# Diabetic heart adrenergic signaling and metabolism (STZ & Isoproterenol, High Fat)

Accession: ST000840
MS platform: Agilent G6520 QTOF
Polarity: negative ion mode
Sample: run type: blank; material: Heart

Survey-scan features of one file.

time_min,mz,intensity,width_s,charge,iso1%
10.98,404.791,1.7e3,47,-,-
10.98,341.959,1.7e3,4,-,-
10.98,174.047,1.3e3,9,-,-
10.98,371.886,1.3e3,8,-,-
11.00,214.945,5.5e3,7,-,-
11.00,298.961,4.9e3,8,-,-
11.00,207.966,4.6e3,11,-,-
11.00,358.980,4.3e3,7,-,-
11.00,380.880,4.3e3,6,-,-
11.00,284.001,3.5e3,6,-,-
11.00,130.057,3.3e3,7,-,-
11.00,420.872,2.8e3,7,-,-
11.00,358.901,2.5e3,6,-,-
11.00,276.979,2.2e3,5,-,-
11.00,965.972,2.2e3,9,-,-
11.00,126.994,1.9e3,8,-,-
11.00,253.019,1.9e3,9,-,-
11.00,592.805,1.7e3,7,-,-
11.00,209.961,1.7e3,7,-,-
11.00,356.917,1.7e3,10,-,-
11.00,510.753,1.6e3,13,-,-
11.00,382.876,1.6e3,5,-,-
11.00,404.788,1.6e3,7,-,-
11.00,680.689,1.5e3,46,-,-
11.00,464.861,1.5e3,7,-,-
11.01,231.057,5.7e3,6,-,-
11.01,279.050,4.2e3,8,-,-
11.01,428.885,3.9e3,9,-,-
11.01,380.960,3.0e3,7,-,-
11.01,313.927,2.7e3,10,-,-
11.01,631.812,2.1e3,7,-,-
11.01,404.925,1.7e3,8,-,-
11.01,464.941,1.6e3,9,-,-
11.01,248.962,1.4e3,22,-,-
11.01,570.824,1.4e3,8,-,-
11.01,843.728,1.4e3,7,-,-
11.01,512.865,1.3e3,7,-,-
11.03,210.029,5.6e3,9,-,-
11.03,190.001,3.9e3,7,-,-
11.03,295.961,3.4e3,9,-,-
11.03,459.882,2.2e3,9,-,-
11.03,419.888,2.2e3,9,-,-
11.03,525.853,2.0e3,7,-,-
11.03,737.774,1.9e3,7,-,-
11.03,573.854,1.8e3,9,-,-
11.03,272.001,1.7e3,9,-,-
11.03,314.010,1.7e3,9,-,-
11.03,671.801,1.6e3,5,-,-
11.05,232.010,5.7e3,9,-,-
11.05,361.932,3.9e3,9,-,-
11.05,467.894,2.5e3,7,-,-
11.05,353.922,2.4e3,11,-,-
11.05,344.917,2.2e3,26,-,-
11.05,891.736,2.0e3,8,-,-
11.05,565.840,1.8e3,6,-,-
11.05,507.883,1.8e3,5,-,-
11.06,345.001,4.7e3,19,-,-
11.06,222.925,4.5e3,44,-,-
11.06,450.960,2.8e3,22,-,-
11.06,401.917,2.5e3,9,-,-
11.06,679.816,2.0e3,8,-,-
11.06,785.776,1.7e3,9,-,-
11.06,337.972,1.6e3,9,-,-
11.06,426.919,1.4e3,16,-,-
11.08,434.930,4.8e3,23,-,-
11.08,516.932,2.2e3,19,-,-
11.08,492.970,2.0e3,17,-,-
11.08,450.877,1.9e3,6,-,-
11.08,133.043,1.7e3,11,-,-
11.08,427.000,1.4e3,21,-,-
11.08,532.962,1.4e3,16,-,-
11.08,540.888,1.4e3,19,-,-
11.10,368.961,5.9e3,24,1,11
11.10,410.971,5.3e3,22,1,16
11.10,304.925,3.9e3,22,-,-
11.10,730.689,2.0e3,33,-,-
11.10,1154.534,1.9e3,28,-,-
11.11,410.884,2.7e3,14,-,-
11.11,474.920,2.6e3,23,-,-
11.13,142.012,4.2e3,38,-,-
11.13,434.847,4.0e3,35,-,-
11.13,368.880,3.3e3,20,-,-
11.13,518.765,2.7e3,45,-,-
11.13,99.000,2.0e3,45,-,-
11.13,562.781,1.9e3,55,-,-
11.13,522.840,1.9e3,15,-,-
11.15,450.800,4.7e3,48,-,-
11.15,710.725,4.5e3,34,-,-
11.15,416.882,4.1e3,28,-,-
11.15,816.685,4.0e3,33,-,-
11.15,540.805,3.1e3,33,-,-
11.15,622.733,2.9e3,45,-,-
11.15,728.692,2.8e3,44,-,-
11.15,864.687,2.8e3,31,-,-
11.15,1152.537,2.7e3,28,-,-
11.15,474.838,2.1e3,25,-,-
11.15,646.767,1.8e3,24,-,-
11.15,280.884,1.3e3,57,-,-
11.16,376.892,5.8e3,34,-,-
11.16,176.975,5.2e3,85,-,-
